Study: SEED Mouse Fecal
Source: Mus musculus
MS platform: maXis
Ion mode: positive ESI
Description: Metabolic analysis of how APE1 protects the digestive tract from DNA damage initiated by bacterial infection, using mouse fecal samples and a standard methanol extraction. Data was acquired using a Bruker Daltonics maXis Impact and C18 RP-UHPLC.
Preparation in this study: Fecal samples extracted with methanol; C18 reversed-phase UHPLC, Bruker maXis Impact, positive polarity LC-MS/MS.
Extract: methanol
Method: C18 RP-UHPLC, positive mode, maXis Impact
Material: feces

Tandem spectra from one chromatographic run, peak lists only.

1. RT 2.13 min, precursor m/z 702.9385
139.0767(5469)
173.1296(1735)
181.0985(1105)
199.1088(5142)
216.1252(2408)
217.1211(2432)
234.1456(3779)
240.0643(1598)
259.0932(2319)
291.1540(1127)
434.2614(10000)
435.2661(2083)
475.2035(2369)
644.0096(1503)

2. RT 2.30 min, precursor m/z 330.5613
144.0455(731)
162.0558(10000)
163.0589(1006)
174.0231(402)
192.0354(485)
202.0189(1588)
208.0615(546)
210.0455(375)
220.0290(914)
238.0403(619)
246.0081(1943)
256.0489(439)
264.0187(2029)
282.0290(2144)

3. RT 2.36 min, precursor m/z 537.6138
162.0557(10000)
163.0589(1111)
190.0508(3496)
208.0609(4231)
209.0637(609)
246.0084(2186)
247.0098(425)
264.0195(2612)
265.0223(392)
282.0299(2803)
283.0315(390)
453.0605(7134)
454.0650(1505)
471.0708(1433)

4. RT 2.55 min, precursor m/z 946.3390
139.0772(4399)
199.1083(9219)
216.1240(5098)
217.1181(5405)
219.1347(3652)
234.9778(2622)
240.0641(3853)
259.0941(3560)
291.1567(3516)
475.2053(10000)
476.2088(2345)
502.7066(3030)
542.1021(3552)
673.1588(4102)

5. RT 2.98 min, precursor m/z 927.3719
138.0546(953)
139.0760(4175)
199.1091(4380)
204.0861(1870)
216.1232(4148)
217.1187(2517)
240.0636(2133)
259.0920(2766)
291.1549(1240)
475.2040(3923)
498.1502(947)
903.4865(10000)
904.4929(4055)
905.4938(1039)

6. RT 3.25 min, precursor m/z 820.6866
139.0760(5293)
199.1084(8037)
216.1238(4001)
217.1185(4092)
240.0630(3726)
259.0924(3057)
261.1544(1510)
291.1544(1980)
314.2103(1284)
475.2030(4553)
502.7057(1892)
786.5067(10000)
787.5094(4121)
817.3978(1521)

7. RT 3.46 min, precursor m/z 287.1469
84.0824(190)
120.0810(342)
130.0656(252)
143.0865(207)
145.1012(211)
147.1163(200)
175.1107(171)
215.1258(8428)
216.1291(880)
243.1543(186)
287.1463(10000)

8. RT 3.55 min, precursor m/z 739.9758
86.0983(4736)
139.0769(9517)
173.1297(6279)
199.1091(10000)
199.1815(5435)
201.1237(5557)
216.1246(4077)
217.1213(5132)
227.1780(4424)
240.0645(3145)
259.0931(6318)
296.1998(4497)
314.2095(4419)
475.2009(5088)

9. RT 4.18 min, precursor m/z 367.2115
107.0868(2107)
120.0812(1996)
147.0795(1442)
151.0739(1276)
156.1030(2255)
157.1029(1602)
167.1080(1183)
171.1174(1498)
175.1122(1146)
197.1275(1306)
233.0826(2230)
349.2536(1127)
365.1960(1282)
367.2112(10000)

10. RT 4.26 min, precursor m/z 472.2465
86.0987(446)
168.0675(978)
180.1035(10000)
181.1060(1260)
199.1810(462)
303.1731(1075)
333.1765(717)
347.1624(1832)
348.1652(595)
351.1841(1144)
369.1971(902)
405.2478(1121)
433.1580(520)
469.3098(453)

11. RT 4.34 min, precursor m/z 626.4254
199.1821(420)
216.1366(634)
227.1758(649)
298.2151(805)
466.2350(1472)
467.2408(1206)
468.2473(512)
478.9915(385)
513.3400(419)
541.0088(1041)
591.3174(581)
623.0344(10000)
624.0356(2720)
626.4242(2289)

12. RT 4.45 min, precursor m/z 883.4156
315.1330(2710)
323.0927(7524)
324.0968(1299)
420.1462(1043)
422.1622(2209)
437.1736(1936)
439.1874(6143)
440.1916(2102)
493.2004(1641)
589.2548(1763)
615.2335(1995)
617.2521(10000)
618.2515(3672)
883.4109(1205)
